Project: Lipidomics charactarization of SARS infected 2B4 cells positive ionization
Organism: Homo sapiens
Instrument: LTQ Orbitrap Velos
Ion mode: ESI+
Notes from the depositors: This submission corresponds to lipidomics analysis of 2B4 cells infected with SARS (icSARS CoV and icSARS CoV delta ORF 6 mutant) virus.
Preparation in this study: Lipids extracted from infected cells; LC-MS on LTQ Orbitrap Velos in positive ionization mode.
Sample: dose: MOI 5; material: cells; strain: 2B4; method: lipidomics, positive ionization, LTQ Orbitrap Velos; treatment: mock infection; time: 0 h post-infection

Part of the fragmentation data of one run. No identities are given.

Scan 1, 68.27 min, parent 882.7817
top (over 70%):
184.0718
mid (10 to 30%):
283.0164
low (up to 10%):
187.1649 / 273.9111 / 279.8929 / 286.9877 / 355.0926 / 389.7891 / 399.2849 / 506.9022 / 737.1809

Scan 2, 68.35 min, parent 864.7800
top (over 70%):
564.5506 / 565.5441 / 579.5699 / 591.5470
high (30 to 70%):
563.5597 / 578.5654 / 590.5640 / 847.8058
mid (10 to 30%):
550.5047 / 577.5701 / 589.5577 / 592.5732 / 593.5765 / 604.5904 / 605.5741
low (up to 10%):
549.5317 / 551.5498 / 562.5967 / 566.5652 / 576.5325 / 618.6273 / 619.6226

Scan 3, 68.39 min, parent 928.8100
top (over 70%):
911.8460
mid (10 to 30%):
578.5710 / 579.5609 / 629.5980 / 655.6312
low (up to 10%):
577.5396 / 605.5900 / 627.5708 / 628.5887 / 654.6093 / 893.9553

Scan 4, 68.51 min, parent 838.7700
top (over 70%):
564.5297 / 565.5391
high (30 to 70%):
538.5239 / 539.5219 / 552.5423 / 553.5379 / 579.5610
mid (10 to 30%):
537.4958 / 550.5352 / 551.5399 / 563.5356 / 566.5550 / 578.5671 / 592.5477 / 593.5970 / 653.5891 / 821.8015
low (up to 10%):
524.5211 / 525.5016 / 536.5287 / 567.5703 / 577.5527

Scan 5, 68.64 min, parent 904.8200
top (over 70%):
604.5922 / 605.5720
high (30 to 70%):
887.8465
mid (10 to 30%):
603.5756
low (up to 10%):
606.3384

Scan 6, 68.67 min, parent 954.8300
top (over 70%):
937.8507
mid (10 to 30%):
606.5991 / 607.5705 / 653.6059 / 654.6177 / 655.5889
low (up to 10%):
605.5947 / 627.5628 / 632.6303 / 633.6895 / 652.5901 / 681.6880 / 919.8314

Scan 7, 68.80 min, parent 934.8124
top (over 70%):
589.5827 / 917.8843
high (30 to 70%):
652.6193 / 674.6064 / 675.6797
mid (10 to 30%):
283.0329 / 626.5359 / 635.6119 / 649.5937 / 650.6677 / 651.5864 / 916.8515
low (up to 10%):
287.0585 / 591.6359 / 606.0919 / 606.7886 / 625.6698 / 629.6674 / 648.6237 / 654.6403 / 673.6054 / 677.8405

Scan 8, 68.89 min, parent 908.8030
top (over 70%):
908.8119
high (30 to 70%):
626.5500
mid (10 to 30%):
625.5234
low (up to 10%):
563.5579 / 603.5459 / 604.5655 / 627.5183 / 649.5213 / 891.7696

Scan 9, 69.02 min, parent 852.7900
top (over 70%):
578.5624 / 579.5430
high (30 to 70%):
552.5483 / 553.5511
mid (10 to 30%):
551.5422 / 577.5862 / 835.8118
low (up to 10%):
550.5536 / 580.1824 / 606.5986 / 607.5926

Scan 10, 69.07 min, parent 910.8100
top (over 70%):
650.5613
mid (10 to 30%):
282.9818 / 313.3156 / 579.6276 / 580.5851 / 625.5552 / 626.5571 / 627.5344 / 628.6339 / 649.5605 / 653.5965 / 654.5754 / 892.8621
low (up to 10%):
287.1360 / 314.2098 / 369.2745 / 564.6481 / 565.7075 / 651.5640 / 893.8784

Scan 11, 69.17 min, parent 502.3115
top (over 70%):
485.3442
mid (10 to 30%):
361.3478 / 415.2729 / 484.4234
low (up to 10%):
264.2829 / 493.5929 / 494.5614

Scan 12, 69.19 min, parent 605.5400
top (over 70%):
265.2198
high (30 to 70%):
267.2281
mid (10 to 30%):
247.2103 / 266.2207 / 293.2464 / 321.2486 / 341.3068 / 531.5645
low (up to 10%):
135.1272 / 137.0608 / 149.0609 / 151.1711 / 153.1489 / 163.0610 / 165.1176 / 249.2218 / 322.3350 / 323.2855 / 339.2863 / 349.3261 / 530.5842 / 549.3820

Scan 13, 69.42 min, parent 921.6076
top (over 70%):
529.5935 / 547.6017
mid (10 to 30%):
639.6357 / 904.5793
low (up to 10%):
340.0486 / 625.5352

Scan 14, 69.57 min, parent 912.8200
top (over 70%):
628.5667 / 652.6199 / 894.8535 / 895.8790
high (30 to 70%):
627.6841
mid (10 to 30%):
283.0735 / 554.6745 / 563.5478 / 606.7772 / 630.6486 / 651.5964 / 653.5334 / 655.6638 / 656.6372 / 800.7911
low (up to 10%):
289.2473 / 345.3124 / 564.8105 / 565.6814 / 629.7519 / 631.6398 / 814.9211

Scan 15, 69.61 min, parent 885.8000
top (over 70%):
868.8239
high (30 to 70%):
538.5526
mid (10 to 30%):
537.5456 / 612.5915
low (up to 10%):
282.9708 / 601.6024 / 603.6171 / 611.6681 / 625.5582 / 626.5931 / 628.5850 / 629.6604 / 867.8334 / 885.8038

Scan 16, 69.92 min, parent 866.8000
top (over 70%):
592.5928 / 593.5864
high (30 to 70%):
564.5652 / 565.5657 / 566.5635 / 567.5632 / 578.5809 / 579.5668
mid (10 to 30%):
552.5548 / 553.5535 / 563.5616 / 577.5632 / 580.5792 / 581.5682 / 591.5938 / 607.5950 / 849.8412
low (up to 10%):
551.5623 / 606.5908 / 621.6446

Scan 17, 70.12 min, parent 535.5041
top (over 70%):
519.2812
high (30 to 70%):
281.2070 / 503.2542
mid (10 to 30%):
225.2232 / 237.2464 / 517.4554 / 527.1966
low (up to 10%):
121.1234 / 123.1232 / 127.1524 / 135.1024 / 141.1391 / 169.1252 / 177.1559 / 183.2173 / 219.1723 / 255.2806 / 279.3443 / 283.2995 / 295.3255 / 299.2863 / 518.4972

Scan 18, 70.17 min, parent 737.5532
top (over 70%):
263.2387 / 663.6076
high (30 to 70%):
184.1318 / 475.3812 / 601.7435 / 664.5812 / 695.3930 / 719.8015
mid (10 to 30%):
301.2854 / 378.3289 / 552.4066 / 575.5235 / 591.8160 / 597.4343 / 613.7188 / 655.5481 / 677.5515 / 679.6319 / 681.4903 / 719.1536 / 720.6339 / 728.4597

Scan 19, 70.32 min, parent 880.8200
top (over 70%):
578.5767 / 579.5689 / 606.6036 / 607.5982
high (30 to 70%):
580.5822 / 581.5701
mid (10 to 30%):
552.5405 / 553.5413 / 577.5754 / 605.6171 / 863.8522
low (up to 10%):
551.5556 / 635.6055

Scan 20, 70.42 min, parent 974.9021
top (over 70%):
974.8961
high (30 to 70%):
957.8049
mid (10 to 30%):
603.4777 / 629.6735 / 662.6017 / 673.7034
low (up to 10%):
563.4996 / 589.6046 / 627.6732 / 636.3652 / 643.6263 / 655.6664 / 675.6032 / 677.7797 / 689.8354 / 715.8356 / 716.6862 / 733.6204 / 895.8846 / 906.6042 / 917.0115 / 939.7183

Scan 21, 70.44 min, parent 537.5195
top (over 70%):
520.1573
high (30 to 70%):
281.2044 / 521.1230
mid (10 to 30%):
225.1910 / 282.0240 / 504.1679 / 505.1600 / 519.3207
low (up to 10%):
123.0916 / 141.1389 / 155.1628 / 165.1585 / 169.1461 / 239.2537 / 253.1317 / 263.3085 / 297.3151 / 521.8243

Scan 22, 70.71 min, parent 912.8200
top (over 70%):
652.6254
high (30 to 70%):
895.8686
mid (10 to 30%):
283.0014 / 566.6588 / 591.6866 / 627.6537 / 628.6151 / 630.5703 / 651.6188 / 894.9919
low (up to 10%):
284.0138 / 565.5585 / 567.7375 / 584.2803 / 611.2834 / 623.7542 / 626.5925 / 629.7709 / 650.6133 / 653.6484 / 654.5543

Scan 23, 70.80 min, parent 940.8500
top (over 70%):
923.8960
high (30 to 70%):
922.7771
mid (10 to 30%):
591.6943 / 638.6555 / 641.3870 / 655.6795 / 656.5406 / 658.8257 / 684.7285 / 856.1465
low (up to 10%):
313.3217 / 315.2046 / 584.7001 / 592.7249 / 593.6488 / 600.1241 / 628.7448 / 657.6080 / 659.6862 / 680.7844 / 685.6470 / 690.8217

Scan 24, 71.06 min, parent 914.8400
top (over 70%):
896.8604 / 897.9318
high (30 to 70%):
629.7133 / 630.6851 / 654.6340
mid (10 to 30%):
283.0484 / 289.2589 / 351.1622 / 448.4562 / 509.1181 / 565.7369 / 566.4804 / 615.6237 / 627.6058 / 632.5636 / 641.5566 / 653.7452
low (up to 10%):
353.2043 / 567.6801 / 583.6317 / 608.7905 / 613.5410

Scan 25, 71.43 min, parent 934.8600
top (over 70%):
606.6183 / 633.6404 / 634.6559 / 635.6325 / 917.9077
high (30 to 70%):
578.5842 / 579.5615 / 605.6025 / 607.6058 / 632.6427 / 661.6545
mid (10 to 30%):
577.5640 / 604.6199 / 631.6398 / 660.6564
low (up to 10%):
550.5276 / 551.5260 / 603.6191 / 659.6506 / 662.6113 / 663.7621 / 689.6844

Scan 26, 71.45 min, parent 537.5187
top (over 70%):
520.1142
high (30 to 70%):
281.1813 / 521.1694
mid (10 to 30%):
155.1520 / 225.1975 / 239.2188 / 282.1537 / 297.2928 / 504.1483
low (up to 10%):
99.1286 / 123.0971 / 127.1617 / 141.1856 / 151.1827 / 183.1885 / 283.0884 / 299.2633 / 309.3094 / 505.1652 / 518.7455

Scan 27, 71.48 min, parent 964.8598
top (over 70%):
619.7407 / 682.7578
high (30 to 70%):
626.6332 / 681.6401 / 947.8968
mid (10 to 30%):
597.6425 / 598.6202 / 600.5913 / 625.6528 / 654.7197 / 660.8037 / 665.7512 / 679.6641 / 680.7114 / 684.7519 / 707.6719 / 708.6682 / 710.6293
low (up to 10%):
627.5579 / 637.5935 / 655.6072 / 656.5988

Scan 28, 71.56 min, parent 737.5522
top (over 70%):
263.2757
high (30 to 70%):
663.7343 / 719.5428 / 720.5613
mid (10 to 30%):
184.1880 / 185.1187 / 295.3309 / 320.0888 / 378.3651 / 440.4401 / 455.3690 / 473.7645 / 483.2626 / 591.7911 / 602.6217 / 608.1172 / 613.7990 / 635.5314 / 664.8730 / 677.3177
low (up to 10%):
195.0453 / 718.7198

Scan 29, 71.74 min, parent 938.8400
top (over 70%):
283.0161 / 656.5674
high (30 to 70%):
232.2305 / 488.7932 / 634.5814 / 654.5540 / 655.5583
mid (10 to 30%):
96.9697 / 121.1480 / 187.9994 / 202.1527 / 225.2031 / 253.2500 / 352.3199 / 368.8387 / 618.0667 / 672.1385

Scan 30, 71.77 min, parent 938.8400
top (over 70%):
656.6454
high (30 to 70%):
593.6285 / 625.6437 / 626.6693 / 628.6199 / 653.6266 / 654.6126 / 655.6584 / 921.9678
mid (10 to 30%):
599.6172 / 600.6238 / 627.6149 / 657.6734 / 678.6766 / 679.7372 / 682.7516 / 683.6024
low (up to 10%):
283.0783 / 602.6166 / 632.6821 / 637.6765 / 684.7296
